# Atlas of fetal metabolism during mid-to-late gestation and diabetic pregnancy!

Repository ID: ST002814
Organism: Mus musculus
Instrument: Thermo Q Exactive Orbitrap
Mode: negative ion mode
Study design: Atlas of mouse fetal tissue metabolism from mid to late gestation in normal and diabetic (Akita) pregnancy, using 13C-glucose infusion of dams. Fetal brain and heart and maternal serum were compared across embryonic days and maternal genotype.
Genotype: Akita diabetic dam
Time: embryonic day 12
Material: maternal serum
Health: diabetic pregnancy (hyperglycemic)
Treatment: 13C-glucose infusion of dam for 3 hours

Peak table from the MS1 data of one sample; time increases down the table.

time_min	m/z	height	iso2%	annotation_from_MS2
1.90	361.2001	7.3e6	-
1.90	143.1059	4.8e6	-
1.90	345.2051	3.9e6	-	Corticosterone, C21H30O4 [M-H]-
1.90	391.2833	3.0e6	-
1.90	242.1747	2.7e6	-
1.90	239.1749	1.3e6	-
1.90	170.1169	1.1e6	-
1.90	465.1421	1.0e6	-
1.90	343.1893	9.4e5	-
1.90	389.1949	6.4e5	-
1.95	187.0053	2.3e6	-
1.95	431.1323	2.1e6	-
1.95	415.1377	2.0e6	-
1.95	232.0673	1.9e6	-
1.95	159.1008	1.3e6	-
1.95	186.1118	1.0e6	-
1.95	253.0704	9.6e5	-
1.95	156.0259	7.9e5	-
1.95	359.1844	7.8e5	-
1.95	153.0175	6.5e5	-
1.95	514.2814	6.4e5	-
2.00	129.0903	6.5e6	-
2.00	190.1432	4.6e6	-
2.00	377.2676	2.4e6	-
2.00	300.1802	1.0e6	-
2.00	347.2210	8.4e5	-
2.00	141.0903	7.8e5	-
2.00	171.1009	7.3e5	-
2.00	513.3013	7.1e5	-
2.04	129.0540	3.2e7	-
2.04	135.0433	2.0e7	-
2.04	115.0747	1.3e7	-
2.04	112.9839	1.1e7	-
2.04	199.1436	7.1e6	-
2.04	172.0962	6.5e6	-
2.04	206.0807	4.0e6	-
2.04	204.0650	2.7e6	-
2.04	407.2781	1.9e6	-
2.04	299.1120	1.7e6	-
2.04	393.2627	1.5e6	-
2.04	202.1069	1.1e6	-
2.04	149.0590	1.1e6	-
2.04	254.1148	9.8e5	-
2.04	251.1276	8.3e5	-
2.04	170.0805	8.2e5	-
2.04	378.2396	8.0e5	-
2.04	283.1173	6.4e5	-
2.14	103.0383	8.2e5	-
2.19	172.9896	1.9e7	4
2.19	131.0696	1.2e6	-
2.23	101.0591	2.7e6	-
2.23	148.9991	2.7e6	-
2.23	190.0526	1.9e6	4
2.23	115.0383	1.6e6	-
2.29	178.0492	2.3e6	-
2.29	186.1118	8.0e5	-
2.39	171.0104	2.2e6	4
2.49	245.0917	7.9e5	-
2.49	121.0277	6.7e5	-
2.54	188.9846	4.2e6	4
2.54	117.0540	1.6e6	-
2.54	125.0339	1.2e6	-
2.63	166.0526	2.4e6	-
2.63	176.0370	7.7e5	-
2.74	151.0495	8.0e5	-
2.79	87.0435	1.6e6	-
2.84	124.9897	4.2e6	4
2.84	202.0494	2.6e6	-
2.89	166.0526	2.5e6	-
3.05	103.0383	4.4e6	-
3.10	133.9900	8.1e5	5
3.21	204.0650	7.6e6	-
3.26	103.0383	9.5e6	-
3.36	111.0183	1.3e6	-
3.42	218.1018	1.1e6	-
3.42	179.0333	1.1e6	-
3.52	212.0008	1.4e7	4
3.52	87.0071	1.8e6	6
3.57	73.0279	6.8e5	-
3.73	189.0024	1.6e6	3
3.73	379.0135	9.8e5	8
3.79	103.0383	3.0e7	-
3.79	356.0275	1.3e6	5
3.79	117.0176	1.0e6	2
3.79	130.0492	7.7e5	-
3.84	89.0227	1.5e6	-
3.90	166.0162	8.2e6	4
3.90	112.0499	1.0e6	-
3.95	103.0383	3.8e7	1
3.95	92.0324	8.4e5	-
4.00	181.0489	4.6e6	1
4.00	196.0268	6.2e5	-
4.06	164.0700	9.6e6	1
4.11	90.0260	8.8e6	-
4.11	166.0526	2.5e6	-
4.11	201.0559	1.1e6	7
4.11	89.0125	9.9e5	-
4.16	148.0597	2.5e6	-
4.16	89.0445	1.1e6	-
4.21	89.0227	1.5e8	8
4.26	92.0327	3.4e7	1
4.26	90.0261	1.9e7	2
4.26	89.0136	2.3e6	8
4.26	89.0312	1.2e6	-
4.26	89.0198	1.2e6	-
4.26	135.0644	8.0e5	-
4.32	89.0227	1.7e8	7
4.32	187.0402	4.1e6	13
4.32	190.0503	1.5e6	7
4.32	160.0597	1.1e6	-
4.32	186.0438	9.5e5	-
4.37	89.0446	1.6e6	77
4.37	235.0808	6.1e5	-
4.37	189.0560	6.0e5	31
4.43	90.0261	1.7e7	3
4.43	89.0329	1.7e6	5
4.43	89.0139	1.5e6	-
4.48	166.0525	2.7e6	-
4.48	89.0452	1.4e6	8
4.48	89.0010	7.8e5	-
4.48	89.0259	7.4e5	-
4.53	89.0227	1.3e8	-
4.53	130.0855	2.2e7	-
4.53	92.0328	1.8e7	-
4.53	116.0335	1.2e6	-
4.53	193.0700	1.0e6	-
4.58	94.9789	2.3e6	-
4.58	152.0005	1.8e6	4
4.64	128.0336	2.0e6	5
4.64	196.0711	1.4e6	-
4.69	103.0132	2.4e6	-
4.69	119.0332	7.3e5	-
4.85	146.9642	1.3e6	-
4.90	178.0704	1.2e6	-
4.90	116.0700	9.1e5	-
4.90	250.0667	7.1e5	9
4.90	155.0080	6.1e5	5
4.95	148.0421	5.3e6	4
4.95	187.0707	2.6e6	9
5.06	146.0442	2.7e6	1
5.11	203.0810	8.3e6	-
5.16	189.0388	7.5e5	-
5.22	221.0651	1.6e6	-
5.22	254.0140	6.6e5	-
5.27	124.9897	7.4e6	4
5.37	199.0360	2.3e7	1
5.37	399.0805	2.3e6	4
5.37	391.0628	1.7e6	5
5.48	163.0595	4.9e6	1
5.53	443.1048	6.2e5	3
5.58	191.0181	1.1e7	2
5.58	129.0176	4.8e6	3
5.58	173.0551	8.2e5	-
5.63	116.0700	1.3e7	-
5.63	243.0608	2.0e6	2	Pseudouridine, C9H12N2O6 [M-H]-
5.63	294.9919	6.0e5	4
5.63	187.0959	5.9e5	-
5.69	166.0526	2.4e6	-
5.74	114.0543	9.4e5	-
5.74	192.0861	9.3e5	-
5.84	179.0545	7.7e5	-
5.95	114.0544	4.8e6	1
5.95	192.0497	1.2e6	-
6.05	383.1205	5.8e5	-	Tyrosine, C9H11NO3 [2M+Na-2H]-
6.11	180.0650	7.0e6	-
6.11	131.0445	2.2e6	-
6.11	88.0388	1.9e6	-
6.21	120.0649	1.7e6	-
6.26	135.0281	4.3e6	4
6.26	222.0968	7.3e5	-
6.31	173.0915	2.1e6	-
6.53	102.0544	7.6e5	-
6.58	335.0479	8.7e6	1	C10H7N8O6-
6.58	178.0704	7.8e5	-
6.64	80.9152	1.7e6	-
6.64	78.9172	9.3e5	-
6.64	149.0437	5.9e5	-
6.69	167.0193	3.9e7	1
6.69	98.9651	6.1e6	-
6.69	246.9459	4.4e6	98
6.74	260.9965	1.0e6	106
6.79	208.9330	1.9e6	-
6.79	210.9301	7.5e5	-
6.84	280.1023	5.9e6	15
6.84	217.0465	5.6e6	62
6.84	236.9614	2.4e6	99
6.84	286.1225	1.8e6	-
6.84	250.0918	1.0e6	-
6.84	223.0668	8.1e5	-
6.84	360.0281	7.7e5	96
6.84	283.1124	6.9e5	28
6.88	157.0350	2.7e7	1
6.88	193.0118	5.9e6	35
6.88	80.9152	3.8e6	-
6.88	78.9172	3.4e6	-
6.88	129.0176	1.4e6	-
6.88	308.0971	1.2e6	-
6.88	114.0291	7.4e5	-
6.88	245.0420	6.6e5	37
6.88	209.0286	6.0e5	-
